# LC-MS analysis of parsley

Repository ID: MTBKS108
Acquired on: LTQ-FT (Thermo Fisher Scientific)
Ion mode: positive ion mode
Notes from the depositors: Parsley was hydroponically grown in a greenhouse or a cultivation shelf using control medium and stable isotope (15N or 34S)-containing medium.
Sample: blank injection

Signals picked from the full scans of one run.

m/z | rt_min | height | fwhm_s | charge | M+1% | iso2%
394.258 | 85.29 | 1.2e3 | 48 | - | - | -
409.269 | 85.29 | 1.2e3 | 30 | - | - | -
502.283 | 85.29 | 1.1e3 | 39 | - | - | -
442.008 | 85.29 | 1.1e3 | 39 | - | - | -
351.215 | 85.29 | 1.0e3 | 109 | - | - | -
472.252 | 85.29 | 1.0e3 | 30 | - | - | -
381.046 | 85.29 | 9.7e2 | 27 | - | - | -
756.543 | 85.34 | 1.1e3 | 156 | - | - | -
399.255 | 85.44 | 3.0e3 | 190 | - | - | -
654.544 | 85.44 | 1.0e3 | 33 | - | - | -
382.248 | 85.54 | 1.2e3 | 54 | - | - | -
613.879 | 85.59 | 2.3e3 | 24 | - | - | -
552.491 | 85.59 | 2.3e3 | 66 | - | - | -
649.989 | 85.59 | 1.8e3 | 27 | - | - | -
480.432 | 85.59 | 1.6e3 | 18 | - | - | -
736.649 | 85.59 | 1.6e3 | 27 | - | - | -
502.268 | 85.59 | 1.2e3 | 27 | - | - | -
381.033 | 85.59 | 1.0e3 | 69 | - | - | -
408.315 | 85.59 | 1.0e3 | 187 | - | - | -
589.507 | 85.64 | 1.0e3 | 177 | - | - | -
581.558 | 85.75 | 2.3e3 | 21 | - | - | -
552.481 | 85.75 | 2.2e3 | 48 | - | - | -
649.978 | 85.75 | 2.1e3 | 75 | - | - | -
480.423 | 85.75 | 1.8e3 | 60 | - | - | -
344.271 | 85.75 | 1.4e3 | 108 | - | - | -
441.988 | 85.75 | 1.3e3 | 27 | - | - | -
409.249 | 85.75 | 1.2e3 | 18 | - | - | -
381.026 | 85.75 | 1.0e3 | 30 | - | - | -
1262.753 | 85.85 | 1.0e3 | 69 | - | - | -
613.888 | 86.00 | 2.5e3 | 21 | - | - | -
552.501 | 86.00 | 2.2e3 | 12 | - | - | -
690.620 | 86.00 | 2.1e3 | 21 | - | - | -
526.193 | 86.00 | 2.0e3 | 30 | - | - | -
480.437 | 86.00 | 1.5e3 | 18 | - | - | -
1381.177 | 86.00 | 1.4e3 | 39 | - | - | -
458.280 | 86.00 | 1.3e3 | 117 | - | - | -
789.271 | 86.00 | 1.2e3 | 45 | - | - | -
409.263 | 86.00 | 1.1e3 | 87 | - | - | -
645.586 | 86.05 | 1.4e3 | 42 | 1 | 45 | -
581.588 | 86.05 | 1.3e3 | 21 | - | - | -
613.898 | 86.05 | 1.3e3 | 30 | - | - | -
382.248 | 86.05 | 1.2e3 | 102 | - | - | -
1104.959 | 86.05 | 1.2e3 | 39 | - | - | -
512.275 | 86.09 | 2.8e3 | 189 | - | - | -
344.271 | 86.09 | 1.3e3 | 57 | - | - | -
613.865 | 86.14 | 2.8e3 | 42 | - | - | -
581.557 | 86.14 | 2.3e3 | 24 | - | - | -
526.173 | 86.14 | 2.1e3 | 51 | - | - | -
518.337 | 86.14 | 1.0e3 | 153 | - | - | -
381.040 | 86.24 | 1.1e3 | 51 | - | - | -
381.028 | 86.29 | 1.2e3 | 42 | - | - | -
526.180 | 86.34 | 2.2e3 | 51 | - | - | -
502.268 | 86.39 | 9.9e2 | 60 | - | - | -
613.879 | 86.44 | 2.2e3 | 24 | - | - | -
581.572 | 86.44 | 2.1e3 | 99 | - | - | -
526.186 | 86.44 | 1.8e3 | 87 | - | - | -
441.996 | 86.44 | 1.1e3 | 90 | - | - | -
409.257 | 86.44 | 1.0e3 | 48 | - | - | -
920.796 | 86.44 | 1.0e3 | 12 | - | - | -
581.562 | 86.49 | 2.2e3 | 27 | - | - | -
554.179 | 86.49 | 1.5e3 | 102 | - | - | -
654.542 | 86.49 | 1.5e3 | 202 | - | - | -
346.286 | 86.49 | 1.1e3 | 45 | - | - | -
427.293 | 86.59 | 9.9e2 | 75 | - | - | -
280.264 | 86.69 | 1.4e3 | 48 | - | - | -
581.592 | 86.79 | 2.0e3 | 24 | - | - | -
690.624 | 86.79 | 1.9e3 | 15 | - | - | -
650.012 | 86.79 | 1.9e3 | 18 | - | - | -
442.006 | 86.79 | 1.0e3 | 54 | - | - | -
654.543 | 86.84 | 1.9e3 | 45 | - | - | -
427.359 | 86.84 | 1.1e3 | 150 | - | - | -
613.881 | 86.94 | 2.3e3 | 30 | - | - | -
409.260 | 86.94 | 9.9e2 | 18 | - | - | -
502.249 | 86.99 | 1.1e3 | 21 | - | - | -
643.575 | 87.04 | 1.0e3 | 36 | - | - | -
342.255 | 87.14 | 3.1e3 | 12 | - | - | -
650.023 | 87.14 | 1.2e3 | 27 | - | - | -
581.603 | 87.14 | 1.1e3 | 18 | - | - | -
649.991 | 87.20 | 1.8e3 | 12 | - | - | -
706.333 | 87.25 | 2.8e3 | 21 | 1 | 34 | -
552.513 | 87.25 | 1.8e3 | 27 | - | - | -
502.286 | 87.25 | 1.2e3 | 36 | - | - | -
689.306 | 87.25 | 1.1e3 | 15 | - | - | -
782.538 | 87.30 | 3.1e3 | 637 | - | - | -
789.276 | 87.30 | 1.2e3 | 21 | - | - | -
1348.904 | 87.30 | 1.1e3 | 60 | - | - | -
413.235 | 87.40 | 1.7e3 | 322 | - | - | -
429.342 | 87.44 | 1.0e3 | 51 | - | - | -
424.337 | 87.49 | 1.2e3 | 42 | - | - | -
649.976 | 87.54 | 1.9e3 | 30 | - | - | -
1381.136 | 87.54 | 1.4e3 | 18 | - | - | -
581.549 | 87.59 | 1.4e3 | 30 | - | - | -
840.574 | 87.59 | 1.3e3 | 30 | - | - | -
649.969 | 87.69 | 1.7e3 | 24 | - | - | -
480.419 | 87.69 | 1.3e3 | 33 | - | - | -
643.576 | 87.69 | 1.2e3 | 15 | - | - | -
526.162 | 87.69 | 1.2e3 | 21 | - | - | -
690.610 | 87.74 | 2.3e3 | 30 | - | - | -
445.315 | 87.74 | 1.2e3 | 39 | - | - | -
613.863 | 87.79 | 2.3e3 | 42 | - | - | -
736.634 | 87.79 | 1.3e3 | 51 | - | - | -
344.271 | 87.79 | 1.2e3 | 81 | - | - | -
378.287 | 87.79 | 1.0e3 | 87 | - | - | -
1381.161 | 87.84 | 1.5e3 | 18 | - | - | -
789.262 | 87.84 | 1.4e3 | 27 | - | - | -
399.124 | 87.89 | 1.7e3 | 36 | - | - | -
643.574 | 87.89 | 1.2e3 | 83 | - | - | -
796.546 | 87.94 | 2.2e3 | 21 | 1 | 43 | -
293.212 | 87.99 | 1.1e3 | 287 | - | - | -
613.896 | 88.04 | 2.3e3 | 15 | - | - | -
650.008 | 88.04 | 2.0e3 | 24 | - | - | -
581.587 | 88.04 | 1.9e3 | 15 | - | - | -
526.199 | 88.04 | 1.8e3 | 12 | - | - | -
736.672 | 88.04 | 1.3e3 | 21 | - | - | -
552.512 | 88.09 | 2.2e3 | 15 | - | - | -
480.446 | 88.09 | 1.5e3 | 12 | - | - | -
381.046 | 88.14 | 1.4e3 | 15 | - | - | -
409.271 | 88.14 | 1.3e3 | 15 | - | - | -
789.289 | 88.14 | 1.3e3 | 21 | - | - | -
442.012 | 88.14 | 1.2e3 | 15 | - | - | -
752.520 | 88.19 | 2.5e3 | 24 | 1 | 65 | -
409.262 | 88.19 | 1.3e3 | 27 | - | - | -
346.287 | 88.19 | 1.0e3 | 74 | - | - | -
581.571 | 88.29 | 2.3e3 | 54 | - | - | -
442.000 | 88.29 | 1.2e3 | 47 | - | - | -
690.613 | 88.34 | 2.2e3 | 27 | - | - | -
649.988 | 88.34 | 2.2e3 | 54 | - | - | -
344.271 | 88.34 | 1.3e3 | 12 | - | - | -
298.247 | 88.34 | 1.2e3 | 79 | - | - | -
581.554 | 88.39 | 1.8e3 | 18 | - | - | -
613.865 | 88.44 | 2.3e3 | 36 | - | - | -
649.973 | 88.44 | 1.8e3 | 27 | - | - | -
736.626 | 88.44 | 1.1e3 | 41 | - | - | -
445.122 | 88.49 | 1.2e3 | 100 | - | - | -
789.267 | 88.49 | 1.2e3 | 33 | - | - | -
430.318 | 88.49 | 1.1e3 | 104 | - | - | -
552.490 | 88.54 | 3.0e3 | 109 | - | - | -
526.185 | 88.54 | 2.1e3 | 30 | - | - | -
384.349 | 88.54 | 1.4e3 | 124 | - | - | -
1381.166 | 88.54 | 1.4e3 | 33 | - | - | -
502.272 | 88.59 | 1.1e3 | 24 | - | - | -
1348.904 | 88.64 | 1.0e3 | 45 | - | - | -
581.545 | 88.68 | 1.8e3 | 21 | - | - | -
409.242 | 88.68 | 1.1e3 | 38 | - | - | -
936.576 | 88.78 | 1.8e3 | 29 | 1 | 48 | -
409.254 | 88.83 | 1.4e3 | 23 | - | - | -
441.994 | 88.83 | 1.4e3 | 23 | - | - | -
643.576 | 88.83 | 1.1e3 | 33 | - | - | -
613.873 | 88.88 | 2.9e3 | 23 | - | - | -
581.566 | 88.88 | 2.4e3 | 23 | - | - | -
613.852 | 89.03 | 3.0e3 | 20 | - | - | -
581.546 | 89.03 | 2.5e3 | 26 | - | - | -
690.582 | 89.03 | 2.5e3 | 14 | - | - | -
649.960 | 89.03 | 2.4e3 | 14 | - | - | -
279.127 | 89.03 | 1.7e3 | 35 | - | - | -
655.555 | 89.07 | 1.5e3 | 50 | - | - | -
1381.154 | 89.07 | 1.4e3 | 44 | - | - | -
381.034 | 89.07 | 1.4e3 | 50 | - | - | -
271.189 | 89.07 | 1.2e3 | 387 | - | - | -
344.270 | 89.07 | 1.1e3 | 26 | - | - | -
447.406 | 89.07 | 1.0e3 | 112 | - | - | -
892.548 | 89.12 | 3.3e3 | 29 | 1 | 53 | 16
480.420 | 89.12 | 1.8e3 | 23 | - | - | -
299.241 | 89.12 | 1.8e3 | 304 | - | - | -
920.791 | 89.12 | 9.7e2 | 53 | - | - | -
654.541 | 89.17 | 1.9e3 | 32 | - | - | -
409.258 | 89.17 | 1.4e3 | 35 | - | - | -
355.323 | 89.22 | 3.3e3 | 17 | - | - | -
552.495 | 89.22 | 2.5e3 | 29 | - | - | -
581.574 | 89.22 | 2.4e3 | 26 | - | - | -
526.188 | 89.22 | 2.1e3 | 29 | - | - | -
649.994 | 89.22 | 1.7e3 | 17 | - | - | -
381.030 | 89.27 | 1.5e3 | 79 | - | - | -
789.252 | 89.27 | 1.5e3 | 70 | - | - | -
441.989 | 89.27 | 1.4e3 | 32 | - | - | -
645.586 | 89.32 | 1.7e3 | 199 | - | - | -
674.488 | 89.32 | 1.3e3 | 81 | - | - | -
392.289 | 89.41 | 1.0e3 | 26 | - | - | -
613.852 | 89.46 | 2.7e3 | 12 | - | - | -
581.545 | 89.46 | 2.3e3 | 12 | - | - | -
690.582 | 89.46 | 2.2e3 | 24 | - | - | -
526.163 | 89.46 | 2.2e3 | 12 | - | - | -
552.469 | 89.46 | 2.2e3 | 17 | - | - | -
649.960 | 89.46 | 2.1e3 | 14 | - | - | -
480.410 | 89.46 | 1.7e3 | 12 | - | - | -
502.247 | 89.46 | 1.6e3 | 24 | - | - | -
736.616 | 89.46 | 1.5e3 | 12 | - | - | -
409.241 | 89.46 | 1.4e3 | 17 | - | - | -
381.018 | 89.46 | 1.4e3 | 12 | - | - | -
480.415 | 89.51 | 1.4e3 | 21 | - | - | -
581.557 | 89.56 | 2.6e3 | 43 | - | - | -
552.480 | 89.56 | 2.4e3 | 46 | - | - | -
526.172 | 89.56 | 2.3e3 | 38 | - | - | -
502.254 | 89.56 | 1.5e3 | 12 | - | - | -
409.248 | 89.56 | 1.4e3 | 50 | - | - | -
736.632 | 89.56 | 1.4e3 | 38 | - | - | -
381.023 | 89.56 | 1.2e3 | 26 | - | - | -
441.984 | 89.56 | 1.1e3 | 30 | - | - | -
671.549 | 89.56 | 1.0e3 | 94 | - | - | -
1381.141 | 89.61 | 1.8e3 | 35 | - | - | -
613.877 | 89.65 | 2.9e3 | 15 | - | - | -
552.496 | 89.65 | 2.3e3 | 15 | - | - | -
559.387 | 89.65 | 9.9e2 | 26 | - | - | -
581.566 | 89.71 | 2.8e3 | 32 | - | - | -
526.181 | 89.71 | 2.5e3 | 38 | - | - | -
649.983 | 89.71 | 2.4e3 | 32 | - | - | -
480.427 | 89.71 | 2.1e3 | 32 | - | - | -
736.646 | 89.71 | 1.7e3 | 43 | - | - | -
966.336 | 89.71 | 1.0e3 | 18 | - | - | -
346.296 | 89.71 | 9.8e2 | 148 | - | - | -
690.600 | 89.76 | 2.7e3 | 21 | - | - | -
743.488 | 89.76 | 1.5e3 | 104 | - | - | -
409.250 | 89.76 | 1.5e3 | 24 | - | - | -
849.960 | 89.76 | 1.1e3 | 53 | - | - | -
415.271 | 89.76 | 1.0e3 | 160 | - | - | -
1348.903 | 89.76 | 1.0e3 | 26 | - | - | -
513.873 | 89.81 | 1.4e3 | 49 | - | - | -
613.870 | 89.86 | 3.2e3 | 18 | - | - | -
1104.935 | 89.86 | 1.5e3 | 90 | - | - | -
674.480 | 89.86 | 1.3e3 | 61 | - | - | -
461.386 | 89.90 | 9.8e2 | 255 | - | - | -
603.538 | 89.95 | 2.3e3 | 272 | - | - | -
344.271 | 89.95 | 1.5e3 | 55 | - | - | -
747.522 | 90.00 | 1.8e3 | 568 | - | - | -
783.541 | 90.00 | 1.7e3 | 293 | - | - | -
668.602 | 90.00 | 1.6e3 | 69 | - | - | -
864.574 | 90.00 | 1.1e3 | 140 | - | - | -
502.275 | 90.04 | 1.2e3 | 14 | - | - | -
472.259 | 90.04 | 1.1e3 | 60 | - | - | -
532.386 | 90.09 | 3.1e3 | 23 | 1 | 23 | -
552.502 | 90.09 | 2.3e3 | 37 | - | - | -
480.439 | 90.09 | 1.6e3 | 34 | - | - | -
384.294 | 90.09 | 1.0e3 | 80 | - | - | -
760.467 | 90.14 | 3.1e3 | 31 | 1 | 47 | -
650.003 | 90.14 | 2.1e3 | 20 | - | - | -
458.280 | 90.14 | 2.1e3 | 234 | - | - | -
581.581 | 90.14 | 1.9e3 | 20 | - | - | -
690.511 | 90.14 | 9.9e2 | 97 | - | - | -
673.484 | 90.18 | 2.2e3 | 598 | - | - | -
332.281 | 90.18 | 1.6e3 | 223 | - | - | -
666.584 | 90.18 | 1.5e3 | 98 | - | - | -
344.271 | 90.18 | 1.4e3 | 43 | - | - | -
392.289 | 90.18 | 1.1e3 | 89 | - | - | -
654.542 | 90.23 | 2.4e3 | 115 | - | - | -
331.333 | 90.23 | 1.0e3 | 64 | - | - | -
671.550 | 90.28 | 1.2e3 | 97 | - | - | -
431.245 | 90.33 | 2.3e3 | 152 | - | - | -
512.275 | 90.33 | 1.7e3 | 180 | - | - | -
502.263 | 90.33 | 1.4e3 | 42 | - | - | -
664.609 | 90.33 | 1.3e3 | 146 | - | - | -
625.577 | 90.33 | 1.1e3 | 115 | - | - | -
409.253 | 90.33 | 1.1e3 | 23 | - | - | -
316.286 | 90.37 | 3.1e3 | 23 | - | - | -
342.255 | 90.37 | 2.2e3 | 23 | - | - | -
409.264 | 90.37 | 1.5e3 | 57 | - | - | -
381.036 | 90.37 | 1.3e3 | 20 | - | - | -
613.890 | 90.42 | 2.8e3 | 37 | - | - | -
526.193 | 90.42 | 2.3e3 | 34 | - | - | -
502.277 | 90.42 | 1.5e3 | 48 | - | - | -
442.004 | 90.42 | 1.3e3 | 54 | - | - | -
295.228 | 90.42 | 1.3e3 | 126 | - | - | -
381.039 | 90.42 | 1.2e3 | 37 | - | - | -
716.441 | 90.47 | 1.8e3 | 40 | 1 | 39 | -
488.360 | 90.47 | 1.8e3 | 26 | - | - | -
520.462 | 90.47 | 1.2e3 | 669 | - | - | -
613.882 | 90.61 | 3.1e3 | 57 | - | - | -
581.574 | 90.61 | 2.8e3 | 57 | - | - | -
522.251 | 90.61 | 2.7e3 | 20 | 1 | 40 | -
526.186 | 90.61 | 2.5e3 | 40 | - | - | -
690.613 | 90.61 | 2.5e3 | 31 | - | - | -
480.432 | 90.61 | 1.9e3 | 34 | - | - | -
502.270 | 90.61 | 1.8e3 | 57 | - | - | -
409.258 | 90.61 | 1.7e3 | 26 | - | - | -
381.033 | 90.61 | 1.6e3 | 34 | - | - | -
441.997 | 90.61 | 1.5e3 | 26 | - | - | -
789.265 | 90.61 | 1.5e3 | 14 | - | - | -
550.283 | 90.61 | 1.2e3 | 20 | - | - | -
849.975 | 90.61 | 1.0e3 | 14 | - | - | -
536.267 | 90.66 | 3.1e3 | 23 | 1 | 35 | -
736.653 | 90.66 | 1.5e3 | 51 | - | - | -
459.358 | 90.66 | 1.1e3 | 20 | - | - | -
581.581 | 90.71 | 2.4e3 | 20 | - | - | -
650.000 | 90.71 | 2.3e3 | 20 | - | - | -
863.571 | 90.76 | 2.1e3 | 237 | - | - | -
342.255 | 90.76 | 2.1e3 | 26 | - | - | -
311.223 | 90.76 | 1.2e3 | 166 | - | - | -
672.414 | 90.80 | 1.4e3 | 28 | 1 | 42 | -
332.281 | 90.80 | 1.2e3 | 94 | - | - | -
333.265 | 90.80 | 1.2e3 | 48 | - | - | -
265.253 | 90.80 | 1.1e3 | 60 | - | - | -
613.897 | 90.85 | 3.0e3 | 43 | - | - | -
552.511 | 90.85 | 2.7e3 | 20 | - | - | -
690.630 | 90.85 | 2.5e3 | 31 | - | - | -
331.333 | 90.85 | 2.4e3 | 23 | - | - | -
643.569 | 90.85 | 2.1e3 | 221 | - | - | -
666.583 | 90.85 | 1.8e3 | 46 | - | - | -
1381.217 | 90.85 | 1.5e3 | 11 | - | - | -
337.236 | 90.85 | 1.4e3 | 109 | - | - | -
1348.903 | 90.85 | 1.0e3 | 37 | - | - | -
1104.991 | 90.90 | 1.4e3 | 11 | - | - | -
346.296 | 90.90 | 1.1e3 | 63 | - | - | -
581.606 | 90.90 | 9.8e2 | 34 | - | - | -
613.916 | 90.94 | 1.2e3 | 23 | - | - | -
613.906 | 90.99 | 2.4e3 | 23 | - | - | -
690.642 | 90.99 | 2.1e3 | 17 | - | - | -
650.017 | 90.99 | 2.0e3 | 17 | - | - | -
431.245 | 90.99 | 1.9e3 | 103 | - | - | -
552.518 | 90.99 | 1.9e3 | 26 | - | - | -
526.208 | 90.99 | 1.8e3 | 31 | - | - | -
329.269 | 90.99 | 1.8e3 | 114 | - | - | -
480.457 | 90.99 | 1.3e3 | 26 | - | - | -
409.279 | 90.99 | 1.2e3 | 17 | - | - | -
726.484 | 90.99 | 1.1e3 | 23 | - | - | -
373.352 | 90.99 | 1.1e3 | 23 | - | - | -
442.020 | 90.99 | 1.1e3 | 14 | - | - | -
381.052 | 90.99 | 1.0e3 | 26 | - | - | -
381.039 | 91.04 | 1.3e3 | 88 | - | - | -
502.300 | 91.08 | 1.2e3 | 23 | - | - | -
526.200 | 91.13 | 2.4e3 | 37 | - | - | -
394.331 | 91.13 | 2.3e3 | 23 | - | - | -
650.006 | 91.13 | 2.3e3 | 31 | - | - | -
354.338 | 91.13 | 1.9e3 | 26 | - | - | -
342.255 | 91.13 | 1.9e3 | 14 | - | - | -
736.667 | 91.13 | 1.7e3 | 14 | - | - | -
502.283 | 91.13 | 1.6e3 | 40 | - | - | -
442.007 | 91.13 | 1.4e3 | 88 | - | - | -
937.870 | 91.13 | 1.4e3 | 106 | - | - | -
552.502 | 91.18 | 2.5e3 | 40 | - | - | -
382.928 | 91.18 | 1.6e3 | 365 | - | - | -
643.576 | 91.18 | 1.5e3 | 14 | - | - | -
262.145 | 91.18 | 1.4e3 | 26 | - | - | -
666.582 | 91.28 | 1.3e3 | 141 | - | - | -
442.001 | 91.28 | 1.3e3 | 26 | - | - | -
526.178 | 91.32 | 2.0e3 | 14 | - | - | -
502.266 | 91.32 | 1.3e3 | 17 | - | - | -
441.993 | 91.32 | 1.3e3 | 23 | - | - | -
625.578 | 91.32 | 9.9e2 | 29 | - | - | -
613.873 | 91.37 | 2.4e3 | 11 | - | - | -
552.486 | 91.37 | 2.4e3 | 17 | - | - | -
581.566 | 91.37 | 2.2e3 | 17 | - | - | -
690.603 | 91.37 | 1.9e3 | 14 | - | - | -
649.981 | 91.37 | 1.8e3 | 14 | - | - | -
480.428 | 91.37 | 1.7e3 | 17 | - | - | -
440.306 | 91.37 | 1.6e3 | 160 | - | - | -
736.642 | 91.37 | 1.4e3 | 26 | - | - | -
293.176 | 91.37 | 1.3e3 | 26 | - | - | -
381.032 | 91.37 | 1.0e3 | 23 | - | - | -
613.887 | 91.42 | 2.8e3 | 23 | - | - | -
690.620 | 91.42 | 2.2e3 | 23 | - | - | -
342.255 | 91.42 | 2.1e3 | 28 | - | - | -
523.857 | 91.42 | 1.6e3 | 82 | - | - | -
502.274 | 91.42 | 1.5e3 | 26 | - | - | -
488.228 | 91.42 | 1.2e3 | 235 | - | - | -
755.541 | 91.47 | 1.7e3 | 48 | - | - | -
409.273 | 91.47 | 1.3e3 | 25 | - | - | -
518.960 | 91.47 | 1.0e3 | 672 | - | - | -
649.996 | 91.51 | 2.0e3 | 23 | - | - | -
409.260 | 91.51 | 1.2e3 | 26 | - | - | -
429.343 | 91.56 | 1.2e3 | 102 | - | - | -
526.203 | 91.61 | 2.6e3 | 34 | - | - | -
381.044 | 91.61 | 1.5e3 | 34 | - | - | -
937.869 | 91.61 | 1.3e3 | 48 | - | - | -
541.869 | 91.61 | 1.2e3 | 313 | - | - | -
581.585 | 91.66 | 2.8e3 | 45 | - | - | -
526.195 | 91.66 | 2.4e3 | 48 | - | - | -
390.113 | 91.66 | 1.7e3 | 20 | - | - | -
736.659 | 91.66 | 1.6e3 | 75 | - | - | -
355.934 | 91.66 | 1.2e3 | 525 | - | - | -
864.574 | 91.66 | 1.2e3 | 234 | - | - | -
1343.867 | 91.66 | 1.1e3 | 43 | - | - | -
346.287 | 91.66 | 1.1e3 | 193 | - | - | -
920.814 | 91.66 | 1.0e3 | 115 | - | - | -
331.333 | 91.70 | 2.6e3 | 25 | - | - | -
1381.212 | 91.70 | 1.7e3 | 20 | - | - | -
789.292 | 91.70 | 1.5e3 | 20 | - | - | -
613.901 | 91.75 | 2.9e3 | 34 | - | - | -
341.095 | 91.75 | 2.7e3 | 23 | - | - | -
552.514 | 91.75 | 2.5e3 | 11 | - | - | -
690.636 | 91.75 | 2.5e3 | 28 | - | - | -
581.592 | 91.75 | 2.3e3 | 17 | - | - | -
650.012 | 91.75 | 2.3e3 | 43 | - | - | -
355.071 | 91.75 | 1.7e3 | 23 | - | - | -
344.271 | 91.75 | 1.6e3 | 97 | - | - | -
503.358 | 91.75 | 1.2e3 | 54 | - | - | -
512.418 | 91.75 | 1.2e3 | 54 | - | - | -
552.523 | 91.75 | 1.2e3 | 25 | - | - | -
613.913 | 91.75 | 1.2e3 | 11 | - | - | -
411.096 | 91.75 | 1.2e3 | 20 | - | - | -
526.213 | 91.75 | 1.0e3 | 25 | - | - | -
502.287 | 91.80 | 1.7e3 | 23 | - | - | -
406.140 | 91.80 | 1.2e3 | 26 | - | - | -
440.269 | 91.84 | 3.3e3 | 284 | 1 | 15 | -
297.083 | 91.84 | 3.2e3 | 26 | - | - | -
223.064 | 91.84 | 1.3e3 | 26 | - | - | -
576.509 | 91.84 | 1.2e3 | 495 | - | - | -
1348.904 | 91.84 | 1.1e3 | 48 | - | - | -
552.487 | 91.89 | 2.9e3 | 17 | - | - | -
526.179 | 91.89 | 2.2e3 | 12 | - | - | -
655.556 | 91.89 | 2.2e3 | 123 | 1 | 43 | -
502.261 | 91.89 | 1.5e3 | 17 | - | - | -
